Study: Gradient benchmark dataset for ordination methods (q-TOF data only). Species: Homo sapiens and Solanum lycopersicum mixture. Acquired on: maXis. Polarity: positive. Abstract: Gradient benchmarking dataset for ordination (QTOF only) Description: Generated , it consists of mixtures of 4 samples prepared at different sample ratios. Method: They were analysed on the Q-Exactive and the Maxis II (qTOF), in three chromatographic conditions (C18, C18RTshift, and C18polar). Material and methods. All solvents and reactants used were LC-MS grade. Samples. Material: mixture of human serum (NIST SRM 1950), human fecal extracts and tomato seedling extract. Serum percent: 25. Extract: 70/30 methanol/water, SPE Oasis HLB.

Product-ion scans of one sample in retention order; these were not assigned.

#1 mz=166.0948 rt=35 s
84.9608:6 85.9641:5 91.0563:7 93.0700:7 103.0530:100 104.0589:16 120.0808:49 121.0851:6

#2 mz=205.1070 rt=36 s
115.0538:30 117.0577:18 118.0627:100 130.0694:19 132.0786:44 142.0627:53 143.0723:69 144.0804:42 146.0584:94 170.0605:20

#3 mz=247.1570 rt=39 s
115.0517:5 118.0639:71 119.0704:6 142.0648:8 143.0724:31 144.0799:34 146.0597:100 170.0589:22 171.0626:6 188.0699:42

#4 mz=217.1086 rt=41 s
84.0450:4 115.0539:7 116.0530:4 117.0367:6 117.0647:5 130.0646:8 143.0746:18 144.0803:100 145.0870:11 146.0680:4

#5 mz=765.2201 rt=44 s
303.0517:8 325.0338:7 331.1006:9 463.1427:100 464.1475:27 465.1472:7 602.0238:7 677.9612:7 695.9628:6 739.9658:9

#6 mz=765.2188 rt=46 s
303.0482:4 317.0816:5 324.0220:3 331.1032:3 463.0796:6 463.1432:100 464.1427:21 465.1494:4 602.0190:6 677.9410:4

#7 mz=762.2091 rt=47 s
303.0550:14 331.1014:6 419.0362:5 463.1432:100 464.1458:9 602.0220:6 649.1233:4 677.9720:7 721.9514:4 739.9798:6

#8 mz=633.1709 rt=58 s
219.0198:14 303.0495:62 304.0569:13 324.0231:14 325.0327:20 331.1006:100 332.1030:18 377.0207:27 395.0291:30 622.0334:29

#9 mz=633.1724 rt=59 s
219.0176:13 303.0509:40 304.0522:8 324.0263:11 325.0315:19 331.1003:100 332.1056:15 377.0191:11 395.0268:16 622.0292:14

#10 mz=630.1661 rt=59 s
219.0205:22 303.0515:100 304.0558:22 324.0232:14 325.0320:25 331.0980:82 377.0194:26 395.0300:32 419.0309:22 503.0478:16

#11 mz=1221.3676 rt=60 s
303.0502:100 304.0538:16 305.0560:2 465.1022:14 466.1036:3

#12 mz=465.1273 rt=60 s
83.0487:2 163.0435:2 219.0222:2 275.0498:2 303.0513:100 304.0581:16 359.0130:4 377.0191:12 392.9932:2 395.0327:8

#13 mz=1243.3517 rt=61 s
303.0501:14 304.0544:3 331.1040:2 630.1361:2 633.1431:100 634.1450:31 635.1494:6 649.1096:2 951.1448:2

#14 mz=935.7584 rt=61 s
303.0504:100 304.0537:18 503.0500:8 630.1306:15 630.6300:13 631.1004:19 632.0888:7 649.1069:37 650.1129:15 667.1204:8

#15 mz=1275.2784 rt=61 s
503.0265:20 519.0222:97 520.0267:23 521.0249:13 633.1435:17 658.0033:100 659.0076:39 660.0078:18 665.0820:45 666.0884:15

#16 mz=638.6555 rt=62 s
303.0520:100 304.0532:19 377.0151:17 395.0314:21 518.0102:11 519.0178:27 540.0047:10 602.0132:26 622.0315:51 623.0437:11

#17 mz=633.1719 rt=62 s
219.0186:8 237.0232:8 303.0512:31 304.0527:10 324.0254:15 325.0302:29 331.1006:100 377.0182:17 395.0287:23 622.0306:39

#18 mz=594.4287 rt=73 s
121.0985:9 159.1149:10 161.1300:9 163.1124:8 255.2101:82 256.2153:18 435.2701:27 576.3895:100 577.3902:46 578.3994:14

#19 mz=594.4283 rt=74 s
161.1332:23 163.1125:6 255.2120:54 256.2132:19 273.2212:14 435.2757:24 436.2766:16 576.3898:100 577.3868:51 578.3877:10

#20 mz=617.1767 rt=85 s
185.0431:10 243.0809:9 287.0573:33 308.0356:11 309.0394:46 331.0999:100 332.1090:12 379.0396:14 477.9995:13 540.0215:25

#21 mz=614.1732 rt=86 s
179.0258:14 219.0160:15 287.0565:83 303.0548:18 308.0318:25 309.0365:16 331.1001:100 361.0248:19 379.0339:19 471.0876:19

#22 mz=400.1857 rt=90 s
115.9584:39 133.9691:43 151.9786:30 221.1073:100 247.1231:15 247.9306:17 331.9603:15 339.2221:17 373.9708:14 397.9648:11

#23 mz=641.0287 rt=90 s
518.0029:19 538.0130:7 540.0146:10 541.9858:10 582.0180:18 599.9650:6 602.0234:100 603.0255:13 604.0260:10 637.9696:6

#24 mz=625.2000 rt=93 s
393.9719:4 413.9786:3 455.9883:3 475.9938:4 477.9898:7 540.0066:17 541.0103:4 558.0161:6 622.0294:100 623.0323:35

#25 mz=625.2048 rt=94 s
393.9726:4 415.9749:3 455.9895:3 475.9939:4 477.9902:7 540.0071:17 541.0095:4 558.0177:6 622.0291:100 623.0322:35

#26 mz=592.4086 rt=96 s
147.1178:8 251.1777:7 253.1958:8 255.2033:10 287.0558:10 435.2723:12 574.3742:100 575.3791:42 576.3896:64 577.3953:14

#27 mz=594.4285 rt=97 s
112.0750:14 253.1948:5 255.2097:6 574.3729:13 575.3735:7 576.3895:100 577.3921:32 578.3898:7

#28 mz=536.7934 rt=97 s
112.0764:23 414.3364:19 415.3407:8 456.1948:6 479.1342:7 526.7532:8 527.7648:100 528.2686:58 528.7687:25 529.2716:6

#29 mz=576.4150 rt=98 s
112.0735:100 113.0791:36 140.1079:33 255.2118:36 277.0017:45 339.2198:41 379.0364:34 412.3221:30 414.3365:72 415.3417:32

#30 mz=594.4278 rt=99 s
112.0749:12 253.1948:3 255.2101:4 574.3713:5 575.3764:2 576.3893:100 577.3936:37 578.3962:7

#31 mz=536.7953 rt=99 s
112.0745:27 414.3360:12 415.3401:4 457.2065:4 479.1421:4 526.7589:3 527.7636:100 528.2664:55 528.7688:22 529.2681:7

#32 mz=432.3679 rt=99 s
112.0747:23 147.1160:3 161.1338:6 255.2127:4 271.2059:3 273.2221:6 412.3243:3 414.2742:3 414.3376:100 415.3399:30

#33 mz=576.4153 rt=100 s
112.0761:100 173.1389:16 234.9918:15 255.2092:19 289.0023:28 337.2022:38 339.2271:18 379.0324:24 396.6901:16 414.3384:55

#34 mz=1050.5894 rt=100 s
414.3448:3 622.0302:6 1030.5198:3 1031.5276:5 1032.3857:3 1032.5375:100 1033.4010:4 1033.5337:48 1034.5391:18 1035.5438:4

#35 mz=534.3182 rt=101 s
112.0750:46 127.0392:9 145.0488:10 149.0957:8 161.1348:9 414.3365:33 461.7494:8 527.7651:100 528.2664:50 528.7657:13

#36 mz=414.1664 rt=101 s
112.0758:6 221.1081:100 222.1120:15 247.1255:14 248.1212:4 255.2126:3 269.0574:4 337.2181:5 366.1786:8 367.1811:4

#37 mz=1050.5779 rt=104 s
145.0500:8 255.2059:8 273.2185:12 325.1162:9 414.3421:8 432.3501:9 435.2738:9 1032.5300:100 1033.5383:39 1034.5381:16

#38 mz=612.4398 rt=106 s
161.1334:22 255.2138:47 256.2159:15 273.2177:11 303.0507:12 435.2765:28 576.3899:100 577.3952:31 594.3958:10 595.4023:7

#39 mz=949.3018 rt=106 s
167.0338:14 207.0643:67 275.0912:18 303.0492:100 304.0536:18 321.1008:14 479.0994:15 507.0959:22 603.1097:16 639.1275:21

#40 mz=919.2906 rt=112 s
97.0285:8 167.0331:13 177.0541:59 178.0571:5 245.0792:6 273.0813:4 291.0906:22 303.0508:100 304.0546:15 465.0950:5

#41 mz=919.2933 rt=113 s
97.0278:3 167.0343:14 177.0545:47 178.0580:4 245.0818:8 291.0867:17 292.0900:3 303.0506:100 304.0553:16 305.0555:4

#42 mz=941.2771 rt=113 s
177.0473:13 303.0431:15 304.0618:8 331.0988:12 339.2090:10 493.1311:11 633.1334:12 639.1895:100 640.1889:45 641.1850:9

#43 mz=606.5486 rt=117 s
110.0684:35 155.0807:100 185.0904:40 213.0853:54 263.1393:46 271.1440:29 287.1503:76 339.2110:30 403.1609:36 417.1826:56

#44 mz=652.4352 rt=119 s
255.2108:43 256.2142:11 435.2716:19 545.3506:24 546.3507:10 574.3719:24 575.3733:11 592.3823:100 593.3859:41 634.3967:20

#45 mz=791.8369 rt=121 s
110.0707:48 155.0791:8 263.1390:100 264.1438:22 283.1386:8 310.1389:18 311.1346:15 443.2011:9 464.2205:11 729.9331:10

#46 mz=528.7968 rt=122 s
161.1324:100 255.2111:47 273.2215:24 416.3528:94 417.3533:28 457.2072:95 457.7063:40 479.1383:25 519.7669:72 520.2648:67

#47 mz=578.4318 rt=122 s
114.0911:8 145.1006:8 147.1161:14 161.1321:32 255.2118:100 256.2148:19 273.2219:13 435.2743:17 560.3965:46 561.3969:15

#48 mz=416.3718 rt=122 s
126.1267:11 147.1148:11 161.1321:70 255.2113:62 256.2135:19 273.2206:100 274.2224:26 398.3415:72 399.3463:10 414.3376:14

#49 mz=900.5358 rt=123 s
127.0393:55 145.0484:69 163.0563:25 255.2113:69 256.2197:28 303.0433:25 396.3140:32 397.3221:27 414.3391:100 415.3387:36

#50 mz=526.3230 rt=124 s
107.0830:25 124.1109:22 127.0383:35 145.0489:51 161.1337:55 255.2102:59 416.3510:100 417.3548:34 479.1399:27 520.2637:24

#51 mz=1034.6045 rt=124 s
255.2070:49 273.2149:35 416.3586:100 579.3975:26 622.0440:35 707.5812:24 1032.4587:26 1032.5488:29

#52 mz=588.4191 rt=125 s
134.0963:25 136.1109:60 140.1046:15 253.1971:29 271.2036:10 558.0161:16 568.3643:71 569.3686:35 570.3778:30 586.3732:100

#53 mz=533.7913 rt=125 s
134.0957:100 135.1022:23 136.1118:38 157.1017:9 253.1946:17 255.2086:12 406.3059:7 523.7475:21 524.2444:17 524.7650:8

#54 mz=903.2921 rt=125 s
97.0285:5 167.0314:12 177.0538:38 217.0902:4 245.0785:5 287.0553:100 288.0579:15 291.0865:12 900.4882:9 901.5005:7

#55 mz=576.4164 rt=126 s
142.1217:10 147.1165:17 161.1315:26 255.2108:100 256.2151:22 273.2242:12 396.3243:20 397.3323:9 414.3371:17 435.2742:18

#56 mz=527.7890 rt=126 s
140.1059:21 142.1241:24 145.0502:15 147.1156:20 161.1311:100 255.2107:56 414.3369:35 457.2047:61 457.7084:26 479.1357:15

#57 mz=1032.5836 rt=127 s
145.0473:43 163.0619:32 255.2106:84 273.2257:41 396.3260:50 414.3371:100 415.3364:47 576.3889:31 1028.5096:34 1029.4989:41

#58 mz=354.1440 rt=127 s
209.0287:6 210.0376:100 211.0388:13 221.1087:29 222.1089:5 247.1235:7 253.0807:63 254.0828:9 255.0764:4 279.0959:19

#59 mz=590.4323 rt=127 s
138.1283:29 140.1049:35 145.0993:27 159.1162:22 253.1939:22 255.2122:100 435.2700:40 572.3932:81 573.3884:33 574.3776:41

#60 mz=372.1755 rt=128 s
148.0507:55 148.0863:14 149.0536:5 176.0814:100 177.0872:10 247.9306:4 270.9714:2
